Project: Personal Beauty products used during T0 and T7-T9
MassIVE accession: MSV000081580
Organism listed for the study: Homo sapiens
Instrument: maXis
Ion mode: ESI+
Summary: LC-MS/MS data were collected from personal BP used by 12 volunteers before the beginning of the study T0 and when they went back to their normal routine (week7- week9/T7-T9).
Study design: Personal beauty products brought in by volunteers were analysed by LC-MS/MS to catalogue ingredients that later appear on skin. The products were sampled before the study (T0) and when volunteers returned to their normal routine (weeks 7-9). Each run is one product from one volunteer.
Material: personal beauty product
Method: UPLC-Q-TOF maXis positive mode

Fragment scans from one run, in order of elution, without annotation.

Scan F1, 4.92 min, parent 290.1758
big peaks [>33%] at m/z 290.174.
mid-size peaks [8-33%] at m/z 148.999 / 157.032 / 161.059 / 173.077 / 177.065 / 179.069 / 205.096 / 233.160 / 248.964 / 250.925 / 261.158 / 266.016 / 267.165 / 267.893 / 271.904 / 275.156 / 275.265 / 287.119.

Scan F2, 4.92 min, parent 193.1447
big peaks [>33%] at m/z 82.065 / 83.072 / 101.064 / 140.994 / 151.935.
mid-size peaks [8-33%] at m/z 101.879 / 147.027 / 152.946.

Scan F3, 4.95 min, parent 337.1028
big peaks [>33%] at m/z 205.142 / 335.171 / 337.103.
mid-size peaks [8-33%] at m/z 123.116 / 174.947 / 232.962 / 267.048 / 275.156 / 293.177 / 306.878 / 313.214 / 319.277.
small peaks [<8%] at m/z 293.218.

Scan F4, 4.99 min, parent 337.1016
big peaks [>33%] at m/z 213.258 / 296.190 / 322.207 / 331.208 / 337.103.
mid-size peaks [8-33%] at m/z 175.029 / 204.894 / 215.123 / 229.944 / 253.945 / 257.030 / 276.189 / 297.108 / 303.107 / 319.291 / 335.211.
small peaks [<8%] at m/z 165.054.

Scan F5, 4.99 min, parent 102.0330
big peaks [>33%] at m/z 84.956 / 88.023 / 97.026.
mid-size peaks [8-33%] at m/z 92.974.

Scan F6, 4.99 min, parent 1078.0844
big peaks [>33%] at m/z 157.085.
mid-size peaks [8-33%] at m/z 80.070 / 116.086 / 125.027 / 154.102 / 155.097 / 158.085 / 368.735 / 420.045 / 472.973 / 520.774 / 579.305 / 607.733 / 656.981 / 787.499 / 816.947 / 902.043 / 903.280 / 924.911 / 947.625 / 1041.210 / 1074.678.

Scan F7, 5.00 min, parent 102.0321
big peaks [>33%] at m/z 79.015 / 88.022 / 91.029 / 97.027.
mid-size peaks [8-33%] at m/z 79.029 / 100.029.
small peaks [<8%] at m/z 100.093.

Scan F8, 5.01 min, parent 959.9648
big peaks [>33%] at m/z 132.114 / 478.780 / 724.472 / 757.787 / 942.571 / 959.965.
mid-size peaks [8-33%] at m/z 157.086 / 241.116 / 318.872 / 327.122 / 356.035 / 507.231 / 544.568 / 608.955 / 658.001 / 660.416 / 682.743 / 685.666 / 686.369 / 693.863 / 861.105 / 926.557.

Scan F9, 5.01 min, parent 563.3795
big peaks [>33%] at m/z 138.979 / 146.091 / 238.917 / 312.996 / 373.150 / 519.007 / 527.716 / 529.074 / 563.377.
mid-size peaks [8-33%] at m/z 199.093 / 261.143 / 275.149 / 327.183 / 365.280 / 366.136 / 377.259 / 457.056 / 470.767 / 476.881 / 512.231 / 531.486 / 561.416.

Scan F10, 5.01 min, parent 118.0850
big peaks [>33%] at m/z 118.086.
mid-size peaks [8-33%] at m/z 105.517 / 106.575 / 107.521.

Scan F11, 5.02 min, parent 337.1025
big peaks [>33%] at m/z 182.997 / 194.986 / 261.053 / 275.144 / 288.002 / 291.128 / 295.178 / 298.309 / 337.105.
mid-size peaks [8-33%] at m/z 92.129 / 189.046 / 257.098 / 258.918 / 284.051 / 309.139 / 321.301 / 322.300.

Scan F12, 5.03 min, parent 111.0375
big peaks [>33%] at m/z 77.997 / 79.019 / 87.003 / 88.025 / 93.043 / 96.010 / 97.026 / 99.010 / 106.036.
mid-size peaks [8-33%] at m/z 100.009.

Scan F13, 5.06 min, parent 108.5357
big peaks [>33%] at m/z 87.006 / 90.946 / 96.010 / 97.046.
mid-size peaks [8-33%] at m/z 98.860.

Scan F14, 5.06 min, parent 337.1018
big peaks [>33%] at m/z 101.058 / 156.152 / 158.083 / 207.062 / 242.752 / 294.830 / 305.118 / 312.131 / 313.164 / 314.214 / 319.277 / 332.226 / 337.103.
mid-size peaks [8-33%] at m/z 275.978.

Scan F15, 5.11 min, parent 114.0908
big peaks [>33%] at m/z 114.089.
mid-size peaks [8-33%] at m/z 83.526 / 93.502 / 106.577 / 109.791.

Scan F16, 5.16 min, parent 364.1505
big peaks [>33%] at m/z 80.111 / 107.076 / 116.964 / 136.922 / 138.927 / 152.096 / 204.078 / 248.224 / 269.208 / 287.196 / 322.239 / 323.110 / 324.124 / 325.972 / 329.181 / 341.132 / 343.125 / 349.062 / 349.164 / 357.127 / 359.104 / 359.141.

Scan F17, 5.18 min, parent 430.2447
big peaks [>33%] at m/z 291.251.
mid-size peaks [8-33%] at m/z 89.058 / 103.048 / 107.069 / 151.093 / 187.027 / 247.223 / 292.255 / 327.181 / 335.276.
small peaks [<8%] at m/z 108.079 / 133.085 / 133.104 / 152.101 / 179.108 / 185.184 / 186.190 / 231.056 / 247.264 / 248.223 / 335.314 / 341.137.

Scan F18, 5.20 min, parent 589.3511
big peaks [>33%] at m/z 289.144 / 290.146.
mid-size peaks [8-33%] at m/z 85.099 / 89.056 / 99.113 / 120.955 / 136.920 / 190.955 / 191.952 / 227.122 / 238.910 / 287.186 / 290.188 / 291.138 / 295.086 / 306.166 / 307.161 / 341.127 / 378.151 / 404.072 / 439.108 / 450.213.

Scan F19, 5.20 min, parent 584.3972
big peaks [>33%] at m/z 284.187.
mid-size peaks [8-33%] at m/z 179.068 / 245.024 / 261.181 / 281.734 / 284.980 / 285.193 / 286.186 / 288.988 / 301.209 / 313.115 / 339.244 / 341.114 / 359.143 / 397.165 / 523.290.
small peaks [<8%] at m/z 286.926 / 289.180 / 292.272 / 305.125 / 518.807 / 522.245.

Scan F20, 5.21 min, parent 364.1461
big peaks [>33%] at m/z 136.921 / 154.928 / 190.955 / 233.074 / 341.133 / 342.141 / 359.141.
mid-size peaks [8-33%] at m/z 169.797 / 179.973 / 225.113 / 225.157 / 305.104 / 323.119 / 343.129 / 344.121 / 345.154 / 346.134 / 358.876 / 359.027 / 360.003 / 360.149 / 360.188.

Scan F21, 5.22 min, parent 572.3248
big peaks [>33%] at m/z 289.143.
mid-size peaks [8-33%] at m/z 120.955 / 122.949 / 138.967 / 284.186 / 290.145 / 291.139 / 307.157.
small peaks [<8%] at m/z 133.082 / 204.820 / 234.935 / 285.188 / 285.281 / 286.186 / 302.111 / 306.160 / 308.158 / 309.166 / 321.108 / 330.172 / 359.132 / 411.446.

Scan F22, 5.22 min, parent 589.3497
big peaks [>33%] at m/z 289.142.
mid-size peaks [8-33%] at m/z 120.951 / 290.152 / 291.141 / 306.158 / 341.127 / 401.212.
small peaks [<8%] at m/z 122.949 / 151.007 / 156.965 / 227.124 / 262.709 / 284.181 / 285.188 / 287.175 / 305.107 / 307.155 / 324.136 / 325.247 / 365.132 / 377.150 / 566.396.

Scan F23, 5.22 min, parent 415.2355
big peaks [>33%] at m/z 335.280.
mid-size peaks [8-33%] at m/z 108.072 / 121.025 / 132.995 / 133.075 / 151.095 / 195.125 / 197.123 / 247.226 / 336.066 / 336.267 / 337.286 / 343.166 / 356.706 / 371.235 / 383.170 / 396.214 / 397.156 / 413.392.
small peaks [<8%] at m/z 89.056 / 335.385 / 335.891.

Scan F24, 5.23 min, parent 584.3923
big peaks [>33%] at m/z 284.188.
mid-size peaks [8-33%] at m/z 190.953 / 254.189 / 285.191 / 286.186 / 289.145 / 301.211 / 315.144 / 319.184 / 321.065 / 341.114 / 406.257 / 465.196 / 581.814.
small peaks [<8%] at m/z 259.955 / 285.315 / 287.185 / 423.788 / 445.538.

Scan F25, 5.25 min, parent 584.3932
big peaks [>33%] at m/z 284.189.
mid-size peaks [8-33%] at m/z 285.195 / 301.218 / 350.125 / 353.017 / 357.251 / 507.355.
small peaks [<8%] at m/z 156.965 / 271.248 / 286.172 / 286.198 / 420.101 / 542.287.

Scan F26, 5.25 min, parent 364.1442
big peaks [>33%] at m/z 341.128 / 359.142.
mid-size peaks [8-33%] at m/z 101.060 / 123.076 / 126.957 / 154.933 / 156.930 / 172.952 / 193.121 / 213.218 / 223.107 / 232.071 / 261.168 / 279.173 / 289.130 / 303.294 / 305.111 / 324.695 / 340.413 / 343.137 / 344.877 / 364.141.

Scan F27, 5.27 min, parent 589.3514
big peaks [>33%] at m/z 289.144.
mid-size peaks [8-33%] at m/z 114.056 / 120.958 / 172.944 / 245.092 / 284.181 / 288.720 / 290.146 / 291.150 / 291.971 / 303.668 / 305.116 / 306.172 / 307.158 / 321.112 / 323.110 / 341.126 / 377.138 / 377.165 / 457.123 / 555.301.
small peaks [<8%] at m/z 191.129.

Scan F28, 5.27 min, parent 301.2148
big peaks [>33%] at m/z 108.083 / 109.100 / 123.114 / 137.128 / 195.096 / 197.123 / 240.231 / 241.237 / 271.124 / 283.087 / 284.186 / 285.279.
mid-size peaks [8-33%] at m/z 299.308.

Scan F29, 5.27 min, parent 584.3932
big peaks [>33%] at m/z 284.188 / 285.186 / 301.214.
mid-size peaks [8-33%] at m/z 281.864 / 286.196 / 286.970 / 314.097 / 316.055 / 334.006 / 457.098.
small peaks [<8%] at m/z 311.660 / 312.271.

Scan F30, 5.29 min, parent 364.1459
big peaks [>33%] at m/z 172.939 / 341.127.
mid-size peaks [8-33%] at m/z 136.921 / 154.932 / 177.120 / 216.130 / 255.128 / 259.173 / 261.171 / 290.141 / 303.300 / 305.104 / 316.915 / 323.117 / 325.116 / 325.136 / 339.922 / 341.401 / 342.129 / 343.134 / 359.134 / 360.142.

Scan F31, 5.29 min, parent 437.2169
big peaks [>33%] at m/z 357.257.
mid-size peaks [8-33%] at m/z 127.134 / 130.002 / 170.023 / 206.188 / 313.924 / 357.352 / 358.127 / 358.264 / 359.279 / 399.966 / 401.232.
small peaks [<8%] at m/z 351.163 / 365.037.

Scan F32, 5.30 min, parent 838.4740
big peaks [>33%] at m/z 289.139 / 306.168.
mid-size peaks [8-33%] at m/z 120.958 / 138.969 / 154.978 / 172.939 / 177.110 / 190.955 / 192.956 / 249.990 / 290.146 / 291.137 / 307.154 / 311.121 / 323.126 / 332.141 / 341.130 / 358.097 / 415.242 / 555.301 / 572.329 / 836.032.

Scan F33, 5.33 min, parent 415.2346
big peaks [>33%] at m/z 133.085 / 195.126 / 268.265 / 335.276.
mid-size peaks [8-33%] at m/z 89.056 / 103.046 / 141.159 / 141.987 / 142.167 / 151.095 / 196.131 / 229.251 / 230.218 / 269.262 / 273.249 / 274.239 / 310.275 / 311.274 / 317.102 / 336.286.
small peaks [<8%] at m/z 335.665 / 342.838.

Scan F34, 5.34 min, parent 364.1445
big peaks [>33%] at m/z 136.918 / 138.913 / 154.934 / 156.926 / 172.941 / 174.934 / 190.950 / 305.112 / 323.120 / 341.129 / 342.131 / 359.140 / 364.149.
mid-size peaks [8-33%] at m/z 261.168 / 343.160 / 345.121 / 362.273.

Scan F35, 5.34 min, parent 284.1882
big peaks [>33%] at m/z 83.081 / 123.116 / 147.109 / 152.113 / 153.123 / 167.147 / 177.126 / 209.154 / 240.231 / 240.264 / 241.168 / 241.239 / 254.249 / 266.259 / 282.284.
mid-size peaks [8-33%] at m/z 99.115 / 133.084 / 135.113 / 139.107 / 195.138 / 207.133 / 227.159.

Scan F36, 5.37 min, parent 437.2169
big peaks [>33%] at m/z 357.261.
mid-size peaks [8-33%] at m/z 291.219 / 346.115 / 357.010 / 357.330 / 358.266 / 360.384 / 437.219.
small peaks [<8%] at m/z 157.132 / 289.028 / 296.176 / 299.050 / 303.127 / 336.273 / 337.277 / 354.899 / 358.654 / 359.275 / 359.418 / 360.271 / 361.419 / 407.179.

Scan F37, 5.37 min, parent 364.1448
big peaks [>33%] at m/z 136.929 / 153.160 / 154.930 / 172.941 / 216.938 / 233.077 / 251.089 / 341.130 / 343.115 / 359.139 / 360.157 / 362.130 / 364.144.
mid-size peaks [8-33%] at m/z 99.006 / 99.115 / 101.072 / 204.080 / 250.079 / 305.110 / 324.136 / 329.051 / 360.097.

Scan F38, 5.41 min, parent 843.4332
big peaks [>33%] at m/z 311.126.
mid-size peaks [8-33%] at m/z 225.145 / 289.144 / 306.178 / 307.159 / 312.126 / 313.119 / 314.121 / 329.133 / 357.255 / 556.058 / 578.296.
small peaks [<8%] at m/z 169.189 / 190.951 / 203.973 / 257.158 / 290.151 / 313.160 / 314.386 / 345.176 / 577.273 / 761.540.

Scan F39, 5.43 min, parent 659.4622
big peaks [>33%] at m/z 393.308 / 394.311.
mid-size peaks [8-33%] at m/z 268.261 / 290.243 / 335.298.
small peaks [<8%] at m/z 126.046 / 131.070 / 233.172 / 269.264 / 276.163 / 290.274 / 306.237 / 336.305 / 371.329 / 390.304 / 390.806 / 394.244 / 395.321 / 396.369 / 409.270 / 427.292 / 528.054.

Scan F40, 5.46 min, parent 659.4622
big peaks [>33%] at m/z 393.309.
mid-size peaks [8-33%] at m/z 268.261 / 290.242 / 291.244 / 335.301 / 394.313.
small peaks [<8%] at m/z 126.052 / 139.875 / 175.134 / 233.178 / 269.273 / 270.271 / 291.080 / 325.225 / 390.800 / 393.387 / 393.445 / 394.003 / 394.370 / 395.316 / 396.325 / 425.091.

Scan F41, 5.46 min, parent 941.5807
big peaks [>33%] at m/z 268.261 / 393.308 / 394.312 / 675.431 / 676.433 / 677.426.
mid-size peaks [8-33%] at m/z 269.264 / 290.246 / 335.302 / 351.266 / 351.764 / 371.326 / 372.337 / 409.281 / 442.197 / 617.411 / 618.113 / 675.547 / 678.770 / 693.439 / 693.491 / 694.453.

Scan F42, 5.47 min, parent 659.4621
big peaks [>33%] at m/z 393.305.
mid-size peaks [8-33%] at m/z 101.094 / 117.009 / 117.090 / 175.134 / 233.220 / 252.186 / 268.263 / 290.245 / 291.223 / 292.220 / 335.302 / 336.303 / 367.262 / 390.800 / 392.662 / 394.316 / 395.308 / 425.739 / 476.971 / 618.419 / 657.473.

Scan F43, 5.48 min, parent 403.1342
big peaks [>33%] at m/z 113.965 / 117.959 / 154.934 / 211.930 / 211.980 / 212.939 / 229.945 / 249.962 / 259.133 / 260.137 / 277.148 / 318.183 / 323.131 / 341.136 / 343.122 / 357.100 / 359.145 / 362.116 / 364.137 / 375.113 / 380.131 / 398.126.

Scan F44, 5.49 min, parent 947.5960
big peaks [>33%] at m/z 393.309 / 394.310 / 681.439.
mid-size peaks [8-33%] at m/z 264.963 / 268.250 / 290.244 / 308.803 / 308.869 / 311.120 / 378.854 / 395.312 / 433.299 / 480.848 / 578.979 / 612.220 / 638.433 / 664.318 / 675.437 / 684.442 / 866.631 / 894.487 / 943.975.

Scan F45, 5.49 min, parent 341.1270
big peaks [>33%] at m/z 109.100 / 136.925 / 154.931 / 172.940 / 175.128 / 190.956 / 195.085 / 220.153 / 240.230 / 240.267 / 323.120 / 341.132.
mid-size peaks [8-33%] at m/z 239.242 / 305.107 / 323.196.

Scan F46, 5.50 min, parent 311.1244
big peaks [>33%] at m/z 142.938 / 311.126.
mid-size peaks [8-33%] at m/z 113.146 / 143.108 / 144.930 / 165.126 / 270.257.

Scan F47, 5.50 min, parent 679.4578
big peaks [>33%] at m/z 679.458.
mid-size peaks [8-33%] at m/z 540.428.
small peaks [<8%] at m/z 131.067 / 132.114 / 254.734 / 316.893 / 378.201 / 380.788 / 447.282 / 510.329 / 557.428 / 588.186 / 599.433 / 634.851 / 659.487 / 665.533 / 676.507 / 677.501.

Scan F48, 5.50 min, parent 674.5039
big peaks [>33%] at m/z 117.091 / 674.506.
mid-size peaks [8-33%] at m/z 97.923 / 175.135 / 233.178 / 233.211 / 234.180 / 274.875 / 291.212 / 291.236 / 350.262 / 377.111 / 399.132 / 407.147 / 443.088 / 465.342 / 577.383 / 593.234 / 595.246 / 611.252 / 657.483 / 658.499.

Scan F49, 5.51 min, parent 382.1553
big peaks [>33%] at m/z 190.959 / 341.129.
mid-size peaks [8-33%] at m/z 98.980 / 109.058 / 136.918 / 154.929 / 184.177 / 195.953 / 247.135 / 261.174 / 305.108 / 311.116 / 323.126 / 324.129 / 341.213 / 342.135 / 346.148 / 347.151 / 359.143 / 359.169 / 364.155 / 382.153.

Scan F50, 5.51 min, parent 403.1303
big peaks [>33%] at m/z 113.961 / 131.968 / 257.116 / 278.141 / 282.151 / 341.129 / 359.132 / 364.175 / 375.106 / 387.188 / 398.130.
mid-size peaks [8-33%] at m/z 111.967 / 136.917 / 168.069 / 195.964 / 241.153 / 289.951 / 362.096 / 364.137 / 369.122 / 380.113 / 382.153.

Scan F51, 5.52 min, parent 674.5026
big peaks [>33%] at m/z 117.092 / 657.479 / 658.491 / 674.504.
mid-size peaks [8-33%] at m/z 126.021 / 159.144 / 175.129 / 215.161 / 233.173 / 233.199 / 251.937 / 276.149 / 287.155 / 291.212 / 313.111 / 323.117 / 349.250 / 400.134 / 407.292 / 508.019 / 612.265 / 656.217.

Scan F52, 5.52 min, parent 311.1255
big peaks [>33%] at m/z 311.125.
mid-size peaks [8-33%] at m/z 108.070 / 142.934 / 191.140 / 197.816 / 209.115 / 295.147.

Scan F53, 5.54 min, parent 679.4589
big peaks [>33%] at m/z 679.461.
small peaks [<8%] at m/z 117.097 / 189.090 / 221.145 / 259.929 / 269.826 / 331.208 / 352.271 / 393.303 / 394.337 / 413.150 / 435.238 / 447.051 / 447.290 / 448.031 / 519.264 / 613.244 / 631.240 / 674.575 / 676.496 / 676.531 / 677.496.

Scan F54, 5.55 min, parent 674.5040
big peaks [>33%] at m/z 117.088 / 175.130 / 234.180 / 349.262 / 377.166 / 380.129 / 381.110 / 569.262 / 593.235 / 657.473 / 658.477 / 674.497.
mid-size peaks [8-33%] at m/z 99.080 / 233.184 / 296.868 / 297.241 / 350.758 / 411.177 / 425.161 / 555.351 / 577.383 / 581.427.

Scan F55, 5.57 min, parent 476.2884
big peaks [>33%] at m/z 379.305 / 380.304 / 396.330.
mid-size peaks [8-33%] at m/z 89.058 / 117.095 / 126.164 / 133.086 / 134.896 / 135.995 / 142.170 / 177.111 / 184.066 / 223.021 / 239.147 / 336.314 / 336.343 / 349.214 / 354.146 / 381.308 / 398.136 / 437.183 / 474.283.

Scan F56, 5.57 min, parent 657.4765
big peaks [>33%] at m/z 267.226 / 577.390 / 578.396.
mid-size peaks [8-33%] at m/z 89.056 / 116.107 / 117.090 / 174.067 / 233.180 / 252.193 / 253.210 / 267.295 / 287.187 / 333.163 / 348.096 / 349.146 / 385.147 / 385.180 / 441.828 / 561.382 / 579.180 / 579.375 / 657.470.

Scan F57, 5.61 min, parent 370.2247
big peaks [>33%] at m/z 268.262.
mid-size peaks [8-33%] at m/z 269.266.
small peaks [<8%] at m/z 85.099 / 99.115 / 121.069 / 149.059 / 169.194 / 185.937 / 187.023 / 211.218 / 231.237 / 252.824 / 267.740 / 267.909 / 268.309 / 279.263 / 284.215 / 288.187 / 289.207 / 290.266 / 291.269 / 368.158.

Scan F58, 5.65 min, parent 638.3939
big peaks [>33%] at m/z 248.257 / 328.214.
mid-size peaks [8-33%] at m/z 169.193 / 231.232 / 232.236 / 249.259 / 253.214 / 329.209.
small peaks [<8%] at m/z 85.116 / 127.146 / 133.084 / 161.162 / 163.025 / 176.027 / 209.210 / 248.052 / 248.302 / 249.288 / 251.136 / 328.253 / 330.216 / 349.130.

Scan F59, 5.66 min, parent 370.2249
big peaks [>33%] at m/z 268.262 / 269.265.
mid-size peaks [8-33%] at m/z 282.275 / 283.280 / 287.195 / 288.190 / 291.265 / 306.200 / 335.221.
small peaks [<8%] at m/z 211.199 / 245.182 / 253.210 / 270.260 / 275.944 / 289.210 / 290.252 / 356.248.

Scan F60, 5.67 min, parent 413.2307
big peaks [>33%] at m/z 103.050.
mid-size peaks [8-33%] at m/z 100.117 / 104.054 / 187.026 / 198.933 / 227.094 / 358.145 / 389.139.
small peaks [<8%] at m/z 105.055 / 107.066 / 114.091 / 225.160 / 227.205 / 281.213 / 303.072 / 311.158 / 355.215 / 359.125 / 360.138 / 360.172 / 370.142 / 397.204.

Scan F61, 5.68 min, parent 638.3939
big peaks [>33%] at m/z 248.257.
mid-size peaks [8-33%] at m/z 169.195 / 231.231 / 328.215.
small peaks [<8%] at m/z 99.116 / 104.043 / 166.139 / 174.968 / 176.964 / 196.774 / 232.234 / 248.180 / 249.260 / 249.301 / 250.261 / 253.214 / 287.188 / 311.186 / 313.315 / 329.217 / 333.175 / 385.142.

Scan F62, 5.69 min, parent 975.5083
big peaks [>33%] at m/z 355.152.
mid-size peaks [8-33%] at m/z 356.154 / 357.148 / 585.367 / 586.380 / 681.289.
small peaks [<8%] at m/z 231.232 / 253.213 / 254.215 / 270.184 / 273.167 / 333.169 / 335.164 / 356.026 / 367.142 / 374.168 / 579.354 / 580.355 / 581.355 / 583.345 / 585.463 / 681.049.

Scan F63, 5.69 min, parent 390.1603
big peaks [>33%] at m/z 287.190 / 367.144.
mid-size peaks [8-33%] at m/z 127.146 / 157.062 / 183.982 / 197.092 / 224.147 / 225.153 / 241.146 / 243.133 / 243.159 / 243.179 / 261.179 / 262.171 / 270.182 / 279.210 / 288.193 / 305.173 / 305.204 / 309.204 / 385.159 / 386.154.
